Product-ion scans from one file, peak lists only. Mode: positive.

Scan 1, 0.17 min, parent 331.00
313.1040 100
273.1182 37
321.9284 33
314.0912 31
255.0764 31
209.0219 29
174.9445 25
231.0369 24
287.0820 21
217.9933 20

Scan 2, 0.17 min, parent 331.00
313.1068 100
273.1163 38
321.9214 35
255.0751 31
314.0914 31
209.0215 28
174.9489 25
231.0375 24
287.0881 21
218.0011 20

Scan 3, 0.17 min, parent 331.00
313.1100 100
273.1165 38
321.9245 34
255.0766 31
314.0987 31
209.0233 30
174.9480 26
231.0406 25
287.0924 22
218.0043 21

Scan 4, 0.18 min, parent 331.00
313.1060 100
273.1222 38
321.9256 33
255.0768 31
314.0975 31
209.0126 30
174.9489 27
231.0388 25
218.0045 21
287.0880 21

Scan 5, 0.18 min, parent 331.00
313.1078 100
273.1204 37
321.9194 33
255.0789 31
314.0976 30
209.0116 30
174.9465 27
231.0435 24
287.0940 21
218.0050 21

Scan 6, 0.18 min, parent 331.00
313.1142 100
273.1225 37
321.9214 34
314.1045 32
209.0165 30
255.0804 30
174.9464 26
231.0439 25
287.0903 21
218.0081 20

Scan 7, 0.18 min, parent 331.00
313.1035 100
273.1207 38
321.9007 34
314.0975 33
209.0148 29
255.0805 29
174.9441 26
231.0393 25
287.0991 22
218.0064 20

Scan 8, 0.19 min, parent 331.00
313.1074 100
273.1231 37
321.9040 32
314.1002 31
209.0217 29
255.0785 29
174.9453 26
231.0419 24
287.1019 21
218.0139 19

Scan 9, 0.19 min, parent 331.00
313.1066 100
273.1190 37
314.1012 31
321.8988 30
255.0786 30
209.0191 28
174.9478 26
231.0417 25
287.0965 22
218.0141 19

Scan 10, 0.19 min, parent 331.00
313.1048 100
273.1127 38
314.0991 33
321.9055 30
255.0782 30
209.0220 29
174.9452 26
231.0383 24
287.0903 21
218.0096 20

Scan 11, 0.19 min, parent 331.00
313.1061 100
273.1111 40
314.1010 33
321.9012 31
255.0832 30
209.0189 29
174.9440 26
231.0403 24
287.0872 21
218.0113 20

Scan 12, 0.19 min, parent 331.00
313.1048 100
273.1215 41
314.1035 34
255.0860 31
209.0178 30
321.9005 29
174.9487 26
231.0358 25
287.1006 23
218.0117 19

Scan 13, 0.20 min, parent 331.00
313.1057 100
273.1184 42
314.1062 36
255.0837 31
209.0226 31
321.9102 30
174.9533 26
231.0322 25
287.1048 22
218.0117 20

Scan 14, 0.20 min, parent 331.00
313.1046 100
273.1224 41
314.0997 35
255.0790 32
209.0262 30
321.9088 29
231.0304 26
174.9533 25
287.0990 23
218.0086 19

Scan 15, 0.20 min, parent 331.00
313.1075 100
273.1179 40
314.1006 35
255.0827 32
321.9123 31
209.0284 30
231.0319 25
174.9588 25
287.0979 22
218.0091 19

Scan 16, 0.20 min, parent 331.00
313.1087 100
273.1155 40
314.1036 35
255.0786 32
321.9099 31
209.0312 29
174.9563 26
231.0296 25
287.0940 21
218.0042 20

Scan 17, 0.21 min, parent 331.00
313.1077 100
273.1168 40
314.1068 34
255.0828 31
321.9180 30
209.0331 29
174.9645 27
231.0356 26
287.0941 21
218.0090 20

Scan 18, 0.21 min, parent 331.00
313.1090 100
273.1178 40
314.1054 33
255.0844 31
321.9240 29
209.0293 29
174.9662 26
231.0363 25
218.0140 20
287.0910 20

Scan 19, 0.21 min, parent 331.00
313.1089 100
273.1152 39
314.1059 32
255.0833 30
321.9260 29
209.0277 28
174.9622 26
231.0393 25
287.0891 20
218.0145 19

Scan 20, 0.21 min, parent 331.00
313.1119 100
273.1141 38
314.1123 34
255.0874 29
321.9232 29
209.0258 29
174.9656 25
231.0418 24
287.0947 20
218.0147 20

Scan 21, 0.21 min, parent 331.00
313.1068 100
273.1099 37
314.1100 32
255.0839 29
209.0255 29
321.9325 28
174.9609 25
231.0355 24
287.0845 20
218.0088 19

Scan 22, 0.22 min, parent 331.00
313.1045 100
273.1057 36
314.1081 31
321.9267 28
209.0255 28
255.0816 28
174.9621 25
231.0331 24
287.0833 20
218.0100 20

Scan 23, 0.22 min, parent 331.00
313.1108 100
273.1013 36
314.1071 31
321.9333 29
209.0381 28
255.0823 27
174.9683 25
231.0325 23
218.0137 21
287.0870 20

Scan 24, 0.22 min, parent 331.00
313.1053 100
273.1017 36
314.1117 31
321.9338 30
255.0816 29
209.0372 27
174.9687 25
231.0393 24
218.0097 20
287.0852 20

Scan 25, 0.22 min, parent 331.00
313.1048 100
273.1039 36
314.1115 32
321.9347 30
255.0827 29
209.0406 27
174.9667 24
231.0408 24
218.0139 20
287.0934 20

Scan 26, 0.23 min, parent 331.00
313.1096 100
273.1070 36
314.1142 31
321.9362 31
255.0836 29
209.0380 27
174.9666 25
231.0422 23
287.0869 20
218.0224 20

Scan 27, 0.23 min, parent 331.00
313.1090 100
273.1031 37
314.1118 33
321.9185 32
255.0824 29
209.0362 27
174.9624 25
231.0411 24
287.0873 20
285.0696 19

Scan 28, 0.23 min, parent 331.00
313.1019 100
273.1023 37
314.1086 34
321.9151 31
255.0821 29
209.0400 27
174.9554 25
231.0363 24
287.0892 21
218.0155 20

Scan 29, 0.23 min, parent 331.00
313.1042 100
273.1125 40
314.1065 35
321.9139 32
255.0778 29
209.0424 28
174.9570 25
231.0384 25
287.0884 21
218.0168 20

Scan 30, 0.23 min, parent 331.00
313.1017 100
273.1174 39
314.1063 34
321.9204 30
255.0746 28
209.0404 28
174.9554 25
231.0401 24
287.1096 22
218.0188 21

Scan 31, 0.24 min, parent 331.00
313.0997 100
273.1144 39
314.1035 33
321.9072 30
255.0707 28
209.0355 28
174.9536 26
231.0363 23
287.1082 21
218.0118 20

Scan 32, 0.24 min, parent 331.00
313.1013 100
273.1203 39
314.1017 33
321.9151 30
209.0260 28
255.0703 27
174.9513 26
231.0335 23
287.0981 21
218.0129 19

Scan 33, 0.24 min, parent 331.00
313.0994 100
273.1235 40
314.1036 33
321.9281 31
209.0269 28
255.0705 25
174.9510 25
231.0289 24
287.0963 22
285.0564 19

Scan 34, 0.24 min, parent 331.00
313.0989 100
273.1192 39
314.1056 32
321.9344 31
209.0286 29
255.0853 27
174.9522 25
231.0303 24
287.0978 21
285.0596 19

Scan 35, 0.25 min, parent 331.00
313.0966 100
273.1166 39
314.1002 32
321.9316 32
209.0253 28
255.0817 28
174.9507 24
231.0245 24
287.0829 20
285.0590 19

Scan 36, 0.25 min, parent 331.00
313.0966 100
273.1143 37
314.0987 32
321.9311 31
209.0263 28
255.0786 28
174.9494 25
231.0218 24
287.0790 19
285.0548 19

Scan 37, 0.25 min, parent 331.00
313.0974 100
273.1147 37
314.0996 31
321.9399 31
255.0833 28
209.0316 28
174.9490 25
231.0239 23
287.0776 19
285.0558 19

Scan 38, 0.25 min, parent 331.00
313.0990 100
273.1165 36
321.9510 32
314.1003 31
255.0824 29
209.0326 28
174.9427 25
231.0239 23
287.0751 19
285.0531 18

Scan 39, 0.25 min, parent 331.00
313.1020 100
273.1092 37
321.9529 31
314.0999 30
255.0801 28
209.0314 27
174.9402 26
231.0301 24
287.0906 20
285.0490 18

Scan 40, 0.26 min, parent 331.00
313.1100 100
273.1223 36
321.9662 32
314.1096 29
255.0811 28
209.0421 27
174.9431 25
231.0352 24
287.1064 20
218.0167 18

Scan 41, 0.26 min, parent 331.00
313.1061 100
273.1145 35
321.9491 30
314.1029 29
255.0809 28
209.0414 26
174.9430 25
231.0377 23
287.1080 20
218.0138 18

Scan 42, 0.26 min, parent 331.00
313.1058 100
273.1119 37
321.9632 31
314.1040 30
255.0794 29
209.0438 27
174.9511 26
231.0374 23
287.1074 20
218.0094 18

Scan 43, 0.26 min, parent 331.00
313.1138 100
273.1057 37
321.9667 30
314.1097 29
255.0778 28
209.0452 27
174.9481 25
231.0381 23
287.1047 19
218.0055 17

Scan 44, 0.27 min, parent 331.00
313.1115 100
273.1023 36
321.9499 30
255.0724 28
314.1072 28
209.0386 27
174.9460 24
231.0389 22
287.1128 19
232.0333 17

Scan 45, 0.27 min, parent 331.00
313.1041 100
273.1036 35
321.9417 30
255.0767 28
314.0940 28
209.0426 28
174.9491 25
231.0410 22
287.1038 19
217.9980 17

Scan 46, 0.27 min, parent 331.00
313.1029 100
273.0945 35
321.9266 30
255.0765 28
314.0896 28
209.0399 27
174.9434 25
231.0431 22
287.0771 19
285.0487 17

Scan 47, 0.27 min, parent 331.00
313.1095 100
273.0995 35
321.9192 29
255.0756 29
314.0938 28
209.0327 27
174.9465 25
231.0523 22
287.1009 19
217.9973 17

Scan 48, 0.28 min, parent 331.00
313.1134 100
273.1016 36
321.9436 32
255.0742 28
314.0953 28
209.0331 26
174.9465 25
231.0539 22
287.0984 19
218.0023 17

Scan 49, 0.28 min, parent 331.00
313.1117 100
273.1002 36
321.9329 30
314.0977 29
255.0742 28
209.0322 26
174.9439 25
231.0532 22
287.0786 19
217.9984 18

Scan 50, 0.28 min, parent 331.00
313.1127 100
273.1087 38
321.9442 31
314.1010 29
255.0703 29
209.0282 26
174.9455 25
231.0518 22
287.0728 19
217.9973 19

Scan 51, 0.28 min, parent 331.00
313.1059 100
273.1089 39
321.9416 29
314.0888 29
255.0701 28
209.0223 26
174.9457 25
231.0504 22
287.0667 19
217.9957 19

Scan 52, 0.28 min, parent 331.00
313.1051 100
273.1097 39
321.9335 30
314.0866 29
255.0705 28
209.0203 27
174.9466 25
231.0449 22
287.0664 19
217.9923 19

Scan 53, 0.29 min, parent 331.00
313.1006 100
273.1060 39
321.9467 31
314.0881 29
255.0692 29
209.0188 27
174.9459 25
231.0445 22
287.0656 19
217.9917 18

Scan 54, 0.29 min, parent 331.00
313.1047 100
273.1118 39
321.9580 35
255.0769 29
314.0900 28
209.0186 26
174.9509 24
231.0435 22
287.0679 18
217.9967 18

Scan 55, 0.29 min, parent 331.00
313.1011 100
273.1105 39
321.9628 34
255.0725 28
314.0882 28
209.0128 27
174.9507 23
231.0424 21
217.9883 18
287.0699 18

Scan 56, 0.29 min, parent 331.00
313.1010 100
273.1109 39
321.9506 34
314.0844 29
255.0790 29
209.0175 28
174.9572 24
231.0403 21
287.0999 19
285.0576 19

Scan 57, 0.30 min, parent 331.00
313.1053 100
273.1144 39
321.9515 34
314.0930 29
255.0867 29
209.0199 28
174.9686 24
231.0428 21
287.1015 19
285.0625 18

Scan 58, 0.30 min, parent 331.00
313.1077 100
273.1147 41
321.9469 34
314.0839 30
209.0191 30
255.0906 29
174.9738 24
231.0487 24
217.9985 19
285.0633 19

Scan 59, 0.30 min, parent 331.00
313.1057 100
273.1120 41
321.9377 35
314.0846 30
209.0149 30
255.0891 29
174.9711 25
231.0460 24
287.0987 19
217.9947 19

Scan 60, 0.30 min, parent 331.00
313.1171 100
273.1130 41
321.9160 34
314.0953 30
209.0173 29
255.0885 28
174.9736 25
231.0502 23
287.0984 19
217.9979 18

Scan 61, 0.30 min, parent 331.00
313.1115 100
273.1052 41
321.9241 33
314.0862 31
209.0198 29
255.0853 28
174.9664 26
231.0488 23
287.0967 19
285.0712 19

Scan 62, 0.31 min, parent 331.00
313.1156 100
273.1052 41
321.9220 33
314.0966 30
209.0169 30
255.0823 28
174.9632 26
231.0458 22
287.0926 19
217.9977 19

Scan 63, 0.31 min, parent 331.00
313.1062 100
273.1018 42
321.9188 33
314.0878 31
209.0151 30
255.0841 29
174.9666 26
231.0475 23
287.0862 20
285.0648 19

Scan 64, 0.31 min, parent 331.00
313.1060 100
273.1031 43
321.9274 32
209.0138 31
314.0932 31
255.0869 30
174.9688 25
231.0493 23
287.0814 20
285.0634 19

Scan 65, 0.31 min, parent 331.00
313.1051 100
273.0966 42
314.0870 31
209.0088 31
321.9330 31
255.0822 29
174.9661 26
231.0533 23
287.0797 20
218.0128 19

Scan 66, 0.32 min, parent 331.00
313.1064 100
273.0973 41
314.0916 32
321.9355 31
209.0085 31
255.0797 29
174.9638 26
231.0530 22
287.0728 20
285.0609 19

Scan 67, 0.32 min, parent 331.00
313.1082 100
273.0999 40
209.0056 32
314.0940 32
255.0731 30
321.9361 30
174.9614 26
231.0494 23
287.0691 20
285.0577 19

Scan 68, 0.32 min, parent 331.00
313.1190 100
273.0988 40
209.0067 32
314.1191 31
255.0743 30
321.9342 29
174.9623 26
231.0546 23
287.0745 20
218.0152 18

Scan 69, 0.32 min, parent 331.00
313.1107 100
273.1043 40
314.0923 32
209.0153 31
321.9508 31
255.0713 30
174.9596 26
231.0484 23
287.0794 21
285.0631 19

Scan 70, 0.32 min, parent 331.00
313.1093 100
273.1047 40
314.0896 33
209.0143 30
255.0741 30
321.9623 29
174.9566 27
231.0441 23
287.0771 21
285.0652 19

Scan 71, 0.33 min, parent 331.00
313.1125 100
273.1019 41
314.1009 33
209.0166 30
255.0771 29
321.9391 28
174.9560 26
231.0435 23
287.0831 21
218.0074 19

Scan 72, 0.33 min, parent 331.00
313.1109 100
273.1067 41
314.1041 32
209.0205 30
255.0765 30
321.9443 28
174.9594 25
231.0452 25
287.0880 21
217.9955 19

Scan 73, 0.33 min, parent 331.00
313.1078 100
273.1077 41
314.1037 32
255.0769 30
209.0174 30
321.9349 28
174.9591 25
231.0425 24
287.0845 21
217.9951 18

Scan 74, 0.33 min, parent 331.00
313.1136 100
273.1082 40
314.1080 32
255.0803 29
209.0215 29
321.9377 28
174.9713 25
231.0444 23
287.0918 21
285.0694 18

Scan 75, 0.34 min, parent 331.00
313.1215 100
273.1106 41
314.1141 32
209.0269 29
321.9668 28
255.0802 28
174.9684 24
231.0473 22
287.0970 20
285.0797 17

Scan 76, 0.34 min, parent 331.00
313.1194 100
273.1089 42
314.1071 32
255.0820 29
321.9459 29
209.0245 29
174.9677 24
231.0411 23
287.0996 20
218.0078 17

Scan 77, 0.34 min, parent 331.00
313.1163 100
273.1079 42
314.1084 32
255.0852 30
321.9510 29
209.0254 28
174.9654 25
231.0410 23
287.1018 20
218.0062 18

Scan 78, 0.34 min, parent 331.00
313.1158 100
273.0999 41
255.0840 30
314.1105 30
321.9430 27
209.0235 27
174.9622 24
231.0407 22
287.0990 20
285.0699 18

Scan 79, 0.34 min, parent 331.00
313.1173 100
273.0957 40
314.1123 31
255.0815 29
321.9463 28
209.0191 27
174.9608 23
231.0432 22
287.0977 20
285.0775 18

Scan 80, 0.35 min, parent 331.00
313.1232 100
273.0981 39
314.1161 31
255.0884 29
321.9554 27
209.0231 27
174.9646 24
231.0454 22
287.1235 20
285.0807 19

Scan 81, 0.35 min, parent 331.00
313.1146 100
273.1012 38
314.1099 30
255.0856 28
209.0303 28
321.9617 25
174.9679 23
231.0454 22
287.1194 20
285.0811 20

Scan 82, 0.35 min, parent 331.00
313.1154 100
273.0928 38
314.1070 32
209.0251 27
255.0828 27
174.9609 24
321.9598 24
231.0384 22
287.1113 20
285.0779 20

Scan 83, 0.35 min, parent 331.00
313.1047 100
273.0881 39
314.1052 31
209.0225 26
255.0815 26
174.9586 25
321.9568 24
231.0374 22
287.1093 20
285.0758 20

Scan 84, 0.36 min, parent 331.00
313.1077 100
273.0927 40
314.1061 32
209.0265 28
255.0819 27
174.9611 25
321.9561 25
231.0363 23
287.1041 20
285.0776 20

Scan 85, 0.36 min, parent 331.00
313.1072 100
273.0922 41
314.1071 32
209.0347 29
255.0805 29
174.9604 27
321.9597 26
231.0382 24
287.0998 21
285.0704 20

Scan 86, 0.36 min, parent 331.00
313.1055 100
273.0925 39
314.1052 30
255.0760 28
209.0371 28
174.9625 26
321.9630 25
231.0372 24
287.1025 21
285.0714 20

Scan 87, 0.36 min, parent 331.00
313.1075 100
273.1016 40
314.1094 31
255.0739 28
209.1088 28
321.9626 26
174.9644 25
231.0369 23
287.1008 20
285.0702 19

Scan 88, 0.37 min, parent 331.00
313.1096 100
273.1012 40
314.1082 32
255.0706 29
209.0342 27
321.9618 26
174.9625 25
231.0370 24
287.0965 20
285.0701 19

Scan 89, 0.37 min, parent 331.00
313.1071 100
273.1052 39
314.1055 31
255.0697 30
321.9673 28
209.0278 27
174.9611 25
231.0354 24
287.0896 20
285.0664 19

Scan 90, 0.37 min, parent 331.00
313.1057 100
273.1060 40
314.1060 32
255.0701 30
321.9549 27
209.0282 27
231.0351 25
174.9558 25
287.0878 21
285.0647 20

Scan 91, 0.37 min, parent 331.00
313.1066 100
273.1007 40
314.1090 31
255.0704 30
209.0268 28
321.9520 28
174.9517 25
231.0370 25
285.0672 20
287.0827 20

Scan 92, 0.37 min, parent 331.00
313.1026 100
273.1016 38
314.1038 31
255.0670 31
321.9523 28
209.0275 28
231.0373 26
174.9499 25
285.0639 20
287.0779 19

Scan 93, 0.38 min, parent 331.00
313.1015 100
273.1120 38
314.1103 30
255.0680 30
321.9607 28
209.0275 28
231.0380 26
174.9552 26
287.0892 19
285.0705 19

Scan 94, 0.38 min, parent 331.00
313.1066 100
273.1160 36
314.1121 31
255.0682 29
209.0240 28
321.9649 28
231.0369 25
174.9552 25
287.0921 20
285.0729 19

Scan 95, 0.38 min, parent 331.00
313.1055 100
273.1126 38
314.1084 31
209.0247 29
255.0707 29
321.9464 27
231.0361 27
174.9543 25
287.0908 21
285.0731 20

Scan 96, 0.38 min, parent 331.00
313.1017 100
273.1089 37
314.0982 31
255.0768 29
209.0257 28
321.9505 27
231.0353 26
174.9514 25
287.1040 20
285.0772 20

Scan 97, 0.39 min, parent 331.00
313.1011 100
273.1118 36
314.0903 31
209.0230 29
255.0773 29
231.0406 27
321.9536 26
174.9467 24
285.0782 20
287.1013 20

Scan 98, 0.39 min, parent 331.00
313.1025 100
273.1188 37
314.0969 32
255.0788 29
209.0223 28
231.0383 27
321.9494 27
174.9477 23
285.0781 21
287.1066 19

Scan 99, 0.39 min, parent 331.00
313.0988 100
273.1184 37
314.1002 32
255.0731 30
321.9502 28
209.0214 28
231.0339 27
174.9473 24
285.0754 21
287.0971 19

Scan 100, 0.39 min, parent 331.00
313.0967 100
273.1168 39
314.1001 32
255.0732 30
321.9549 28
209.0186 28
231.0320 26
174.9467 24
285.0756 21
287.0918 19

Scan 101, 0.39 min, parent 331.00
313.1025 100
273.1210 38
314.0999 31
255.0787 30
321.9556 29
209.0219 28
231.0330 25
174.9466 23
285.0775 20
287.0920 18

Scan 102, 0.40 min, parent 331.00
313.1063 100
273.1259 37
314.1052 31
255.0847 30
321.9460 30
209.0202 27
231.0374 25
174.9525 23
285.0786 19
287.0926 18

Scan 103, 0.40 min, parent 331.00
313.1044 100
273.1189 39
314.1031 30
255.0848 30
321.9336 29
209.0200 26
231.0380 25
174.9527 23
285.0816 19
287.0887 19

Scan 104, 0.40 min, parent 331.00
313.1034 100
273.1179 38
255.0852 30
314.1037 30
321.9346 28
209.0184 26
231.0397 24
174.9545 22
285.0824 19
218.0130 18

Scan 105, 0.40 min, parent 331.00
313.1027 100
273.1204 39
314.1057 30
255.0841 30
321.9447 29
209.0198 27
231.0334 24
174.9544 22
285.0807 19
218.0097 18

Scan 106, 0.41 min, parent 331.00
313.1055 100
273.1187 40
255.0871 31
321.9424 30
314.1064 30
209.0195 27
231.0388 24
174.9550 23
285.0863 19
287.0754 18

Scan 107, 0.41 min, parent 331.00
313.1026 100
273.1161 40
255.0891 30
321.9545 30
314.1071 29
209.0131 27
231.0443 24
174.9543 23
287.0955 18
285.0857 18

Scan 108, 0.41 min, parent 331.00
313.1122 100
273.1188 40
255.0879 30
321.9719 30
314.1200 28
209.0180 28
231.0524 24
174.9612 24
287.0838 18
285.0872 18

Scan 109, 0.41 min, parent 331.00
313.1047 100
273.1142 40
321.9735 30
255.0829 29
314.1094 29
209.0143 27
174.9594 24
231.0567 24
287.0878 19
218.0265 18

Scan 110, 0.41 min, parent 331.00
313.1043 100
273.1182 39
321.9737 31
255.0840 30
314.1036 30
209.0262 29
174.9606 24
231.0577 23
287.0905 19
218.0287 19

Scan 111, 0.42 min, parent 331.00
313.1015 100
273.1141 39
255.0808 31
314.1167 30
209.0230 30
321.9772 29
174.9632 25
231.0524 24
287.0929 19
218.0246 19

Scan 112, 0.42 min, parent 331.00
313.1024 100
273.1140 41
314.1123 31
255.0768 31
209.0214 31
321.9580 29
174.9644 25
231.0504 24
287.0862 20
218.0194 19

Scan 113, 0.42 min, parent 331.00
313.1002 100
273.1110 42
314.1135 32
255.0751 31
209.0255 31
321.9554 29
174.9635 26
231.0512 24
287.0977 20
218.0267 19

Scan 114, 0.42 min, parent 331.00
313.1035 100
273.1192 43
314.1143 32
255.0740 31
321.9604 30
209.0247 30
174.9630 27
231.0581 24
287.0945 21
285.0853 18

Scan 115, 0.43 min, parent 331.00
313.1029 100
273.1102 43
314.1146 33
255.0721 32
209.0289 32
321.9577 29
174.9612 27
231.0579 23
287.1323 22
218.0257 19

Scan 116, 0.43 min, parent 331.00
313.1092 100
273.1096 43
314.1205 32
209.0308 31
255.0768 30
321.9901 29
174.9614 25
231.0591 23
287.1319 23
218.0326 20

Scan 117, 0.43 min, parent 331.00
313.1105 100
273.1084 42
314.1308 34
209.0298 31
321.9946 30
255.0741 30
174.9579 25
231.0563 24
287.1283 23
285.0763 20

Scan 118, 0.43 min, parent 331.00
313.1106 100
273.1072 42
314.1348 35
321.9911 31
209.0228 31
255.0692 31
174.9481 25
231.0529 24
287.0994 22
285.0798 20

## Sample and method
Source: Xenorhabdus nematophila
MS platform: LTQ Velos
Sample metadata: method: LTQ Velos LC-MS/MS
Study: desferrioxamine Xenorhabdus
Repository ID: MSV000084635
